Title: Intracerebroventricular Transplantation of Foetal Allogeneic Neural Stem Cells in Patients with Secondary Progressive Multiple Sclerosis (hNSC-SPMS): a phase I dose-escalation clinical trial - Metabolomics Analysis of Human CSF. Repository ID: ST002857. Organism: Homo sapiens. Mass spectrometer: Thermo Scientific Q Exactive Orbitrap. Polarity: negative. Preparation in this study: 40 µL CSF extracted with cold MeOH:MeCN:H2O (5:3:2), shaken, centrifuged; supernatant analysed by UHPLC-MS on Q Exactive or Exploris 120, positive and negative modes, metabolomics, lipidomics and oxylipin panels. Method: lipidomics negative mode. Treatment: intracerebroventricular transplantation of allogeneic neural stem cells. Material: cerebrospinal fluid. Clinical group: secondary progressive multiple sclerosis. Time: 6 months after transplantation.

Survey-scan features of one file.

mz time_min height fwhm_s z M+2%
151.087 0.56 5.3e4 87 - -
194.093 0.56 4.0e4 42 - -
236.104 0.56 2.2e4 52 - -
216.124 0.56 2.1e4 40 - -
136.051 0.56 2.1e4 44 - -
245.141 0.56 1.3e4 38 - -
290.151 0.56 1.1e4 13 - -
282.146 0.56 1.0e4 3 - -
256.130 0.56 9.4e3 17 - -
207.125 0.57 1.4e4 38 - -
255.172 0.57 1.2e4 5 - -
207.088 0.57 1.2e4 36 - -
178.087 0.57 1.1e4 36 - -
142.086 0.57 1.0e4 6 - -
194.082 0.57 8.9e3 3 - -
226.029 0.57 1.1e4 9 - -
162.019 0.57 1.0e4 24 - -
398.988 0.57 1.0e4 3 - -
281.151 0.57 8.9e3 3 - -
142.050 0.58 1.0e4 13 - -
186.067 0.58 9.2e3 4 - -
156.102 0.58 8.6e3 2 - -
192.102 0.58 8.3e3 5 - -
149.071 0.59 8.1e4 113 - -
154.098 0.59 2.5e4 59 - -
202.108 0.59 1.3e4 37 - -
258.136 0.59 1.3e4 35 - -
263.140 0.59 1.0e4 2 - -
524.135 0.59 9.2e3 4 - -
233.141 0.59 8.6e3 3 - -
218.104 0.59 9.5e3 2 - -
289.167 0.60 1.6e4 41 - -
244.120 0.60 1.3e4 37 - -
195.139 0.60 9.0e3 4 - -
268.167 0.61 1.3e4 36 - -
464.959 0.61 1.0e4 10 - -
310.178 0.61 1.0e4 2 - -
129.975 0.61 9.1e3 3 - -
257.141 0.61 8.6e3 3 - -
164.895 0.62 8.2e4 52 - -
